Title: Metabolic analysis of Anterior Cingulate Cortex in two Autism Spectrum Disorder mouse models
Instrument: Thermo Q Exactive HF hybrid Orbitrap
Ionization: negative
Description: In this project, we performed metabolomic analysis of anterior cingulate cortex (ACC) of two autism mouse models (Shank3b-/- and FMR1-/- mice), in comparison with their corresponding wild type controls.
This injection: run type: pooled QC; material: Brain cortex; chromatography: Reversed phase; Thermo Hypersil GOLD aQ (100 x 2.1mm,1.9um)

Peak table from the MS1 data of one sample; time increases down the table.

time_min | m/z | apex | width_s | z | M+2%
12.38 | 937.7551 | 2.4e5 | 4 | 3 | -
12.38 | 838.2855 | 2.4e5 | 4 | - | -
12.38 | 801.4607 | 2.4e5 | 3 | - | -
12.38 | 1201.9787 | 2.3e5 | 3 | 2 | -
12.38 | 1118.1179 | 2.3e5 | 5 | 3 | -
12.38 | 1048.1718 | 2.3e5 | 3 | 2 | -
12.38 | 1126.1732 | 2.2e5 | 6 | - | -
12.38 | 996.4997 | 1.9e5 | 5 | - | -
12.38 | 840.2854 | 1.8e5 | 4 | - | -
12.38 | 887.8219 | 1.7e5 | 5 | - | -
12.38 | 993.6829 | 1.7e5 | 5 | - | -
12.38 | 764.6199 | 1.7e5 | 3 | - | -
12.38 | 152.0196 | 1.7e5 | 72 | - | -
12.38 | 128.9503 | 1.6e5 | 47 | - | -
12.38 | 934.0924 | 1.6e5 | 7 | - | -
12.38 | 220.0359 | 1.4e5 | 12 | - | -
12.38 | 479.2110 | 1.4e5 | 3 | - | -
12.38 | 764.8469 | 1.3e5 | 5 | - | -
12.39 | 934.7590 | 8.3e5 | 3 | - | -
12.39 | 934.8156 | 7.1e5 | 4 | - | -
12.39 | 885.6669 | 6.3e5 | 5 | - | -
12.39 | 373.0459 | 6.0e5 | 5 | 1 | -
12.39 | 1051.9799 | 5.2e5 | 5 | - | -
12.39 | 838.5873 | 5.1e5 | 2 | - | -
12.39 | 931.7638 | 4.9e5 | 7 | - | -
12.39 | 1121.9118 | 4.8e5 | 4 | - | -
12.39 | 888.5570 | 4.6e5 | 3 | - | -
12.39 | 131.9448 | 4.3e5 | 111 | - | -
12.39 | 885.4025 | 4.2e5 | 4 | - | -
12.39 | 934.7032 | 4.2e5 | 4 | 3 | -
12.39 | 838.3871 | 4.0e5 | 4 | - | -
12.39 | 421.1188 | 3.9e5 | 8 | 1 | -
12.39 | 838.6372 | 3.8e5 | 4 | - | -
12.39 | 1055.2264 | 3.8e5 | 5 | - | -
12.39 | 1122.3117 | 3.7e5 | 5 | - | -
12.39 | 1055.1600 | 3.6e5 | 6 | 2 | -
12.39 | 938.0335 | 3.6e5 | 7 | - | -
12.39 | 1048.3597 | 3.6e5 | 5 | - | -
12.39 | 1055.3498 | 3.6e5 | 6 | - | -
12.39 | 101.9342 | 3.4e5 | 16 | - | -
12.39 | 1055.6021 | 3.3e5 | 4 | - | -
12.39 | 1051.6677 | 3.3e5 | 5 | 2 | -
12.39 | 844.1288 | 3.3e5 | 5 | - | -
12.39 | 1048.1073 | 3.2e5 | 4 | 2 | -
12.39 | 986.3951 | 3.2e5 | 5 | - | -
12.39 | 931.5408 | 3.1e5 | 5 | 3 | -
12.39 | 841.0819 | 3.0e5 | 3 | 2 | -
12.39 | 989.6848 | 3.0e5 | 7 | - | -
12.39 | 844.0274 | 2.9e5 | 3 | - | -
12.39 | 798.3680 | 2.9e5 | 5 | - | -
12.39 | 1294.8992 | 2.7e5 | 3 | - | -
12.39 | 885.9299 | 2.7e5 | 7 | - | -
12.39 | 941.2516 | 2.5e5 | 4 | - | -
12.39 | 938.3669 | 2.4e5 | 5 | - | -
12.39 | 266.0177 | 2.2e5 | 8 | - | -
12.39 | 990.2756 | 2.2e5 | 7 | - | -
12.39 | 1299.4309 | 2.1e5 | 3 | - | -
12.39 | 1198.2678 | 1.9e5 | 7 | - | -
12.39 | 933.8139 | 1.9e5 | 4 | - | -
12.39 | 1118.5827 | 1.7e5 | 4 | - | -
12.39 | 1198.4848 | 1.7e5 | 7 | - | -
12.39 | 801.0342 | 1.7e5 | 3 | - | -
12.39 | 1290.5214 | 1.6e5 | 6 | - | -
12.39 | 931.4310 | 1.4e5 | 2 | - | -
12.40 | 989.8629 | 6.3e5 | 5 | - | -
12.40 | 986.6929 | 6.1e5 | 3 | - | -
12.40 | 882.6709 | 6.1e5 | 6 | - | -
12.40 | 841.2327 | 6.0e5 | 6 | - | -
12.40 | 882.6182 | 5.8e5 | 3 | - | -
12.40 | 993.0928 | 5.8e5 | 4 | - | -
12.40 | 885.5612 | 5.6e5 | 5 | - | -
12.40 | 888.5049 | 5.6e5 | 2 | - | -
12.40 | 1122.0451 | 5.5e5 | 3 | - | -
12.40 | 217.0036 | 5.4e5 | 10 | - | -
12.40 | 841.3331 | 5.4e5 | 5 | - | -
12.40 | 935.0928 | 5.4e5 | 5 | - | -
12.40 | 1202.1936 | 5.3e5 | 4 | - | -
12.40 | 885.4558 | 4.8e5 | 5 | - | -
12.40 | 990.0987 | 4.8e5 | 6 | - | -
12.40 | 931.7080 | 4.7e5 | 5 | 3 | -
12.40 | 801.2224 | 4.5e5 | 4 | - | -
12.40 | 1121.9777 | 4.3e5 | 6 | - | -
12.40 | 986.6343 | 4.3e5 | 5 | - | -
12.40 | 993.1528 | 4.3e5 | 6 | - | -
12.40 | 1055.4773 | 4.1e5 | 6 | - | -
12.40 | 986.7500 | 3.9e5 | 5 | - | -
12.40 | 1118.2510 | 3.8e5 | 3 | - | -
12.40 | 844.2289 | 3.7e5 | 4 | - | -
12.40 | 1125.5716 | 3.7e5 | 4 | - | -
12.40 | 882.5657 | 3.7e5 | 6 | 1 | -
12.40 | 885.8243 | 3.7e5 | 6 | - | -
12.40 | 986.5721 | 3.6e5 | 7 | - | -
12.40 | 1121.8448 | 3.6e5 | 5 | 3 | -
12.40 | 990.3360 | 3.6e5 | 3 | - | -
12.40 | 762.1682 | 3.5e5 | 3 | - | -
12.40 | 888.9785 | 3.5e5 | 4 | - | -
12.40 | 844.3784 | 3.4e5 | 3 | - | -
12.40 | 844.1787 | 3.4e5 | 5 | - | -
12.40 | 885.9818 | 3.3e5 | 4 | - | -
12.40 | 1202.4070 | 3.3e5 | 5 | - | -
12.40 | 986.3340 | 3.2e5 | 4 | - | -
12.40 | 1126.1067 | 3.2e5 | 7 | - | -
12.40 | 798.5582 | 3.1e5 | 5 | - | -
12.40 | 838.5370 | 3.1e5 | 5 | - | -
12.40 | 888.4513 | 2.9e5 | 7 | - | -
12.40 | 1055.4123 | 2.9e5 | 8 | - | -
12.40 | 801.4120 | 2.8e5 | 4 | - | -
12.40 | 1206.1877 | 2.8e5 | 6 | - | -
12.40 | 1129.5696 | 2.6e5 | 4 | - | -
12.40 | 1048.5479 | 2.6e5 | 6 | - | -
12.40 | 1118.3837 | 2.6e5 | 5 | - | -
12.40 | 838.3362 | 2.6e5 | 5 | - | -
12.40 | 993.6233 | 2.5e5 | 6 | - | -
12.40 | 986.9284 | 2.5e5 | 4 | - | -
12.40 | 996.7365 | 2.5e5 | 6 | - | -
12.40 | 1294.9770 | 2.5e5 | 5 | - | -
12.40 | 1117.9811 | 2.4e5 | 3 | 3 | -
12.40 | 1206.4011 | 2.4e5 | 5 | - | -
12.40 | 996.6189 | 2.4e5 | 6 | - | -
12.40 | 843.9289 | 2.2e5 | 4 | - | -
12.40 | 764.6654 | 2.1e5 | 4 | - | -
12.40 | 841.6829 | 2.0e5 | 4 | - | -
12.40 | 310.0250 | 2.0e5 | 11 | - | -
12.40 | 1050.9216 | 2.0e5 | 4 | - | -
12.40 | 1058.9690 | 1.8e5 | 2 | - | -
12.40 | 1346.8959 | 1.8e5 | 5 | 2 | -
12.40 | 201.9580 | 1.7e5 | 9 | - | -
12.40 | 169.1239 | 1.7e5 | 5 | - | -
12.40 | 100.9263 | 8.4e5 | 205 | - | -
12.40 | 990.1579 | 4.6e5 | 5 | - | -
12.40 | 993.3293 | 4.5e5 | 6 | - | -
12.40 | 1052.1058 | 4.3e5 | 4 | - | -
12.40 | 1125.8395 | 4.0e5 | 6 | - | -
12.40 | 934.6467 | 3.8e5 | 5 | 3 | -
12.40 | 888.7143 | 3.7e5 | 6 | - | -
12.40 | 1055.2886 | 3.4e5 | 5 | - | -
12.40 | 993.5643 | 3.3e5 | 4 | - | -
12.40 | 798.4629 | 3.3e5 | 5 | - | -
12.40 | 844.2799 | 3.1e5 | 4 | - | -
12.40 | 931.5984 | 3.0e5 | 5 | - | -
12.40 | 938.3107 | 2.8e5 | 5 | - | -
12.40 | 843.9777 | 2.7e5 | 6 | - | -
12.40 | 1299.1276 | 1.8e5 | 8 | - | -
12.40 | 800.9842 | 1.7e5 | 5 | - | -
12.40 | 465.1255 | 1.1e5 | 4 | - | -
12.41 | 231.0510 | 9.5e5 | 13 | - | -
12.41 | 216.0390 | 8.8e5 | 15 | - | -
12.41 | 1051.9174 | 5.2e5 | 7 | - | -
12.41 | 993.3879 | 4.4e5 | 6 | - | -
12.41 | 885.8779 | 3.6e5 | 5 | - | -
12.41 | 841.1320 | 3.4e5 | 8 | - | -
12.41 | 996.5593 | 2.7e5 | 6 | - | -
12.41 | 798.6545 | 2.5e5 | 5 | - | -
12.41 | 156.9451 | 2.4e5 | 14 | - | -
12.41 | 133.0097 | 2.3e5 | 115 | - | -
12.41 | 1055.7269 | 2.0e5 | 6 | - | -
12.41 | 1129.7015 | 1.9e5 | 6 | - | -
12.41 | 888.3460 | 1.9e5 | 2 | - | -
12.41 | 132.0133 | 1.7e5 | 57 | - | -
12.41 | 1202.5497 | 1.6e5 | 9 | - | -
12.41 | 1346.6428 | 1.5e5 | 1 | - | -
12.42 | 888.6622 | 3.9e5 | 7 | - | -
12.42 | 287.2235 | 3.9e5 | 4 | - | -
12.42 | 1125.7060 | 3.4e5 | 8 | - | -
12.42 | 1126.0398 | 3.1e5 | 6 | - | -
12.42 | 841.5325 | 2.6e5 | 5 | - | -
12.42 | 232.9759 | 2.6e5 | 8 | - | -
12.42 | 993.0337 | 2.4e5 | 6 | - | -
12.42 | 230.0546 | 2.2e5 | 13 | - | -
12.42 | 891.7117 | 2.2e5 | 8 | - | -
12.42 | 195.0269 | 2.2e5 | 167 | - | -
12.42 | 932.3177 | 2.1e5 | 2 | - | -
12.42 | 888.8744 | 1.9e5 | 5 | - | -
12.42 | 189.0366 | 1.8e5 | 181 | - | -
12.42 | 1054.4187 | 1.6e5 | 3 | - | -
12.42 | 844.4792 | 1.3e5 | 5 | - | -
12.42 | 126.9305 | 1.1e5 | 29 | - | -
12.42 | 175.0209 | 4.5e5 | 288 | - | -
12.42 | 937.0351 | 2.6e5 | 9 | - | -
12.42 | 247.0593 | 2.0e5 | 12 | - | -
12.42 | 307.1593 | 1.3e5 | 3 | - | -
12.42 | 111.0205 | 1.2e5 | 101 | - | -
12.43 | 884.8244 | 2.7e5 | 4 | - | -
12.43 | 241.1816 | 2.4e5 | 5 | - | -
12.43 | 329.2343 | 2.3e5 | 8 | - | -
12.43 | 1347.1472 | 1.7e5 | 3 | - | -
12.43 | 245.0665 | 1.3e5 | 3 | - | -
12.44 | 277.0508 | 5.7e5 | 154 | - | -
12.44 | 277.1815 | 2.3e5 | 3 | - | -
12.44 | 844.0273 | 1.5e5 | 1 | - | -
12.44 | 941.2493 | 1.3e5 | 4 | - | -
12.44 | 290.0702 | 1.3e5 | 15 | - | -
12.44 | 473.2198 | 3.7e5 | 4 | 1 | -
12.44 | 252.9289 | 1.6e5 | 11 | - | -
12.44 | 202.0389 | 1.1e5 | 13 | - | -
12.45 | 114.9497 | 1.1e5 | 4 | - | -
12.45 | 514.2857 | 8.6e5 | 4 | 1 | -
12.45 | 245.9548 | 1.8e5 | 81 | - | -
12.45 | 257.9742 | 1.7e5 | 47 | - | -
12.45 | 202.8579 | 1.4e5 | 40 | - | -
12.45 | 162.9402 | 1.1e5 | 115 | - | -
12.46 | 258.9705 | 2.3e5 | 67 | - | -
12.46 | 239.0603 | 1.2e5 | 5 | - | -
12.47 | 285.2078 | 7.6e5 | 9 | 1 | -
12.47 | 327.1645 | 3.3e5 | 10 | - | -
12.47 | 231.8700 | 1.2e5 | 31 | - | -
12.48 | 219.1396 | 2.5e5 | 3 | - | -
12.50 | 358.2971 | 6.7e5 | 7 | 1 | -
12.50 | 243.1971 | 2.9e5 | 4 | - | -
12.50 | 211.1345 | 1.9e5 | 6 | - | -
12.50 | 466.0915 | 1.3e5 | 4 | - | -
12.50 | 375.2186 | 1.1e5 | 6 | - | -
12.52 | 464.3030 | 1.1e6 | 4 | 1 | 5
12.52 | 215.1658 | 4.6e5 | 4 | - | -
12.52 | 231.9394 | 2.2e5 | 79 | - | -
12.53 | 339.1644 | 5.8e5 | 12 | - | -
12.53 | 162.9312 | 2.5e5 | 117 | - | -
12.53 | 116.9318 | 1.9e5 | 8 | - | -
12.53 | 323.1545 | 1.5e5 | 3 | - | -
12.53 | 261.8614 | 1.1e5 | 27 | - | -
12.55 | 323.2236 | 5.3e5 | 4 | 1 | -
12.55 | 115.8995 | 2.2e5 | 2 | - | -
12.55 | 227.1659 | 1.8e5 | 4 | - | -
12.55 | 116.9071 | 1.5e5 | 4 | - | -
12.55 | 391.2865 | 1.3e6 | 3 | 1 | 4
12.55 | 316.7798 | 6.9e5 | 85 | - | -
12.55 | 451.3079 | 2.3e5 | 3 | 1 | 27
12.55 | 140.9310 | 1.7e5 | 104 | - | -
12.55 | 297.2079 | 1.6e5 | 6 | - | -
12.55 | 340.1678 | 1.1e5 | 11 | - | -
12.56 | 415.2649 | 2.4e5 | 6 | 1 | -
12.57 | 331.2499 | 1.9e5 | 5 | - | -
12.57 | 299.0271 | 1.4e5 | 4 | - | -
12.57 | 371.2642 | 1.3e5 | 8 | - | -
12.58 | 228.9465 | 2.5e5 | 80 | - | -
12.58 | 274.8770 | 1.9e5 | 86 | - | -
12.58 | 373.0459 | 6.3e5 | 4 | 1 | 22
12.58 | 285.1269 | 2.8e5 | 4 | - | -
12.58 | 115.9165 | 1.6e5 | 26 | - | -
12.59 | 230.9393 | 1.2e6 | 100 | - | -
12.59 | 351.2186 | 7.6e5 | 6 | 1 | -
12.59 | 309.2080 | 3.6e5 | 9 | - | -
12.59 | 317.7800 | 2.6e5 | 70 | - | -
12.59 | 1474.2535 | 1.6e5 | 3 | - | -
12.60 | 1473.7536 | 3.1e5 | 4 | - | -
12.60 | 1473.0037 | 2.0e5 | 3 | 2 | -
12.60 | 459.1914 | 1.5e5 | 13 | 1 | 58
12.60 | 1178.5988 | 1.1e5 | 3 | - | -
12.60 | 260.8612 | 3.6e5 | 59 | - | -
12.61 | 241.1816 | 2.5e5 | 4 | - | -
12.61 | 315.1974 | 2.4e5 | 4 | 1 | -
12.61 | 1473.2527 | 3.2e5 | 5 | - | -
12.62 | 255.1973 | 3.1e5 | 6 | 1 | -
12.62 | 333.2081 | 2.3e5 | 8 | 1 | -
12.62 | 299.7770 | 1.7e5 | 47 | - | -
12.62 | 314.7854 | 1.2e5 | 66 | - | -
12.62 | 277.1451 | 4.9e5 | 3 | 1 | -
12.63 | 199.8515 | 3.5e5 | 100 | - | -
12.63 | 785.1746 | 1.3e5 | 5 | 1 | -
12.64 | 344.8806 | 1.4e5 | 60 | - | -
12.64 | 351.1857 | 1.2e5 | 6 | - | -
12.64 | 267.1972 | 2.8e5 | 6 | - | -
12.65 | 259.8650 | 1.3e5 | 38 | - | -
12.65 | 214.8600 | 5.5e5 | 102 | - | -
12.65 | 268.1925 | 4.2e5 | 15 | 1 | -
12.65 | 390.2408 | 3.4e5 | 4 | - | -
12.67 | 449.1747 | 1.9e5 | 4 | - | -
12.67 | 162.9346 | 1.8e5 | 120 | - | -
12.67 | 474.2375 | 1.7e5 | 4 | - | -
12.67 | 445.1883 | 1.6e5 | 20 | - | -
12.67 | 627.1350 | 1.4e5 | 5 | - | -
12.67 | 285.2715 | 1.3e5 | 112 | - | -
12.69 | 459.2046 | 1.4e6 | 5 | 1 | 5
12.69 | 417.2294 | 1.4e6 | 4 | 1 | -
12.69 | 217.8545 | 1.2e6 | 99 | 1 | -
12.69 | 203.9465 | 8.5e5 | 107 | - | -
12.69 | 311.2237 | 8.3e5 | 18 | 1 | -
12.69 | 118.3053 | 5.4e5 | 5 | - | -
12.69 | 539.1201 | 3.6e5 | 5 | 1 | -
12.69 | 513.1236 | 3.4e5 | 5 | 1 | -
12.69 | 263.1326 | 3.3e5 | 4 | - | -
12.69 | 115.8981 | 2.7e5 | 8 | - | -
12.69 | 118.3080 | 2.4e5 | 5 | - | -
12.69 | 176.0204 | 2.4e5 | 203 | - | -
12.69 | 279.1244 | 2.2e5 | 5 | - | -
12.69 | 613.0487 | 2.2e5 | 4 | 1 | -
12.69 | 583.1274 | 2.1e5 | 5 | 1 | -
12.69 | 639.0460 | 1.8e5 | 5 | 1 | -
12.69 | 527.2092 | 1.8e5 | 5 | - | -
12.69 | 118.5562 | 1.6e5 | 5 | - | -
12.69 | 590.1579 | 1.3e5 | 5 | - | -
12.69 | 526.2112 | 1.2e5 | 4 | - | -
12.69 | 582.1309 | 1.2e5 | 4 | - | -
12.69 | 317.9773 | 1.1e5 | 36 | - | -
12.70 | 287.2235 | 2.7e5 | 8 | - | -
12.70 | 242.8506 | 2.5e5 | 81 | - | -
12.70 | 205.9429 | 2.3e5 | 101 | - | -
12.70 | 202.9496 | 1.8e5 | 55 | - | -
12.70 | 413.1994 | 1.5e5 | 4 | - | -
12.72 | 277.1814 | 2.3e5 | 4 | - | -
12.73 | 370.2607 | 6.2e5 | 9 | - | -
12.73 | 349.2029 | 6.1e5 | 4 | 1 | -
12.73 | 297.1174 | 3.6e5 | 4 | - | -
12.73 | 269.1765 | 1.7e5 | 19 | - | -
12.73 | 343.8841 | 1.2e5 | 47 | - | -
12.74 | 229.1815 | 1.3e5 | 4 | - | -
12.75 | 183.1395 | 6.4e5 | 6 | 1 | -
12.75 | 447.1358 | 1.8e5 | 4 | - | -
12.76 | 218.8529 | 2.9e5 | 94 | - | -
12.76 | 115.9233 | 2.7e5 | 3 | - | -
12.76 | 415.2648 | 2.1e5 | 7 | 1 | -
12.76 | 116.9313 | 1.8e5 | 8 | - | -
12.76 | 336.2271 | 1.8e5 | 9 | - | -
12.76 | 327.2185 | 1.3e5 | 7 | - | -
12.77 | 116.9062 | 1.5e5 | 2 | - | -
12.78 | 335.2236 | 8.2e5 | 9 | - | -
12.78 | 115.9437 | 2.6e5 | 7 | - | -
12.79 | 375.0222 | 1.3e5 | 3 | - | -
12.80 | 116.9518 | 1.5e5 | 10 | - | -
12.81 | 439.3191 | 1.7e5 | 4 | - | -
12.81 | 281.1435 | 1.4e5 | 3 | - | -
12.81 | 325.2393 | 1.4e5 | 4 | - | -
12.81 | 297.0479 | 1.3e5 | 6 | - | -
12.81 | 249.1866 | 1.2e5 | 5 | - | -
12.82 | 241.1816 | 4.7e5 | 4 | 1 | -
12.82 | 333.2082 | 2.0e5 | 5 | - | -
12.82 | 255.1974 | 1.8e5 | 5 | - | -
12.82 | 115.9163 | 1.3e5 | 7 | - | -
12.82 | 374.2922 | 1.1e5 | 6 | - | -
12.84 | 315.2549 | 1.5e5 | 4 | - | -
12.84 | 243.1973 | 1.5e5 | 4 | - | -
12.85 | 314.9398 | 8.9e5 | 4 | 1 | 86
12.85 | 341.1801 | 4.0e5 | 13 | - | -
12.85 | 318.9336 | 2.4e5 | 5 | - | -
12.85 | 323.2053 | 1.1e5 | 4 | - | -
12.85 | 261.1866 | 3.9e5 | 4 | 1 | -
12.86 | 115.8988 | 2.5e5 | 11 | - | -
12.86 | 160.9392 | 2.3e5 | 4 | - | -
12.86 | 304.9110 | 1.8e5 | 4 | - | -
12.86 | 330.9346 | 1.6e5 | 3 | - | -
12.86 | 332.9317 | 1.5e5 | 3 | - | -
12.86 | 116.9061 | 1.5e5 | 13 | - | -
12.86 | 383.2211 | 1.4e5 | 15 | - | -
12.86 | 379.1227 | 1.1e5 | 3 | - | -
12.86 | 308.9051 | 1.1e5 | 4 | - | -
12.87 | 350.8977 | 1.0e6 | 4 | 1 | 49
12.87 | 348.9007 | 7.9e5 | 5 | 1 | -
12.87 | 306.9079 | 2.5e5 | 4 | - | -
12.87 | 115.9164 | 1.3e5 | 11 | - | -
12.87 | 303.1975 | 1.5e5 | 6 | - | -
12.88 | 354.8917 | 1.4e5 | 4 | - | -
12.88 | 215.1658 | 4.7e5 | 4 | 1 | -
12.89 | 267.1972 | 3.2e5 | 4 | 1 | -
12.89 | 116.9315 | 1.6e5 | 4 | - | -
12.89 | 373.0458 | 1.8e5 | 6 | - | -
12.90 | 115.9234 | 2.6e5 | 3 | - | -
12.91 | 353.1802 | 5.4e5 | 12 | 1 | -
12.92 | 359.2237 | 4.1e5 | 5 | 1 | -
12.92 | 227.1660 | 3.6e5 | 4 | - | -
12.92 | 375.2187 | 2.3e5 | 6 | 1 | -
12.92 | 357.2461 | 1.5e5 | 4 | - | -
12.92 | 115.9171 | 1.1e5 | 5 | - | -
12.93 | 115.9437 | 2.6e5 | 3 | - | -
12.93 | 116.9521 | 1.5e5 | 5 | - | -
12.93 | 244.0280 | 1.3e5 | 98 | - | -
12.93 | 439.3192 | 1.2e5 | 5 | 1 | -
12.95 | 259.0496 | 1.5e5 | 114 | - | -
12.95 | 359.0484 | 2.8e5 | 4 | 1 | -
12.95 | 257.2129 | 1.7e5 | 3 | - | -
12.96 | 299.0272 | 5.3e5 | 4 | - | -
12.98 | 311.2237 | 9.6e5 | 6 | 1 | -
12.98 | 417.2295 | 4.3e5 | 4 | 1 | -
12.99 | 115.9173 | 1.1e5 | 16 | - | -
13.00 | 327.1646 | 1.1e5 | 4 | - | -
13.00 | 115.9442 | 2.4e5 | 8 | - | -
13.00 | 243.1972 | 2.3e5 | 4 | - | -
13.02 | 244.1382 | 2.3e5 | 4 | - | -
13.02 | 283.1923 | 1.1e6 | 19 | 1 | -
13.02 | 112.0521 | 1.4e5 | 72 | - | -
13.02 | 115.9163 | 1.3e5 | 20 | - | -
13.03 | 285.2079 | 5.9e5 | 4 | 1 | -
13.04 | 229.1815 | 5.3e5 | 4 | 1 | -
13.04 | 115.8990 | 2.4e5 | 4 | - | -
13.04 | 309.0380 | 1.7e5 | 100 | - | -
13.04 | 373.2028 | 1.5e5 | 5 | - | -
13.05 | 277.1452 | 1.4e6 | 3 | 1 | -
13.05 | 281.2129 | 2.3e5 | 7 | - | -
13.05 | 315.1974 | 2.1e5 | 4 | - | -
13.05 | 116.9061 | 1.4e5 | 14 | - | -
13.05 | 225.0083 | 1.3e5 | 8 | - | -
13.05 | 371.0672 | 3.0e5 | 9 | - | -
13.05 | 447.0654 | 2.4e5 | 8 | - | -
13.05 | 307.1593 | 1.4e5 | 3 | - | -
13.06 | 287.2235 | 5.0e5 | 5 | 1 | -
13.06 | 373.0459 | 1.1e5 | 5 | - | -
13.07 | 241.1816 | 6.7e5 | 4 | 1 | -
13.07 | 283.2115 | 4.5e5 | 16 | - | -
13.07 | 219.1761 | 1.4e5 | 8 | - | -
13.08 | 281.1436 | 1.8e5 | 3 | - | -
13.08 | 313.1819 | 2.6e5 | 4 | - | -
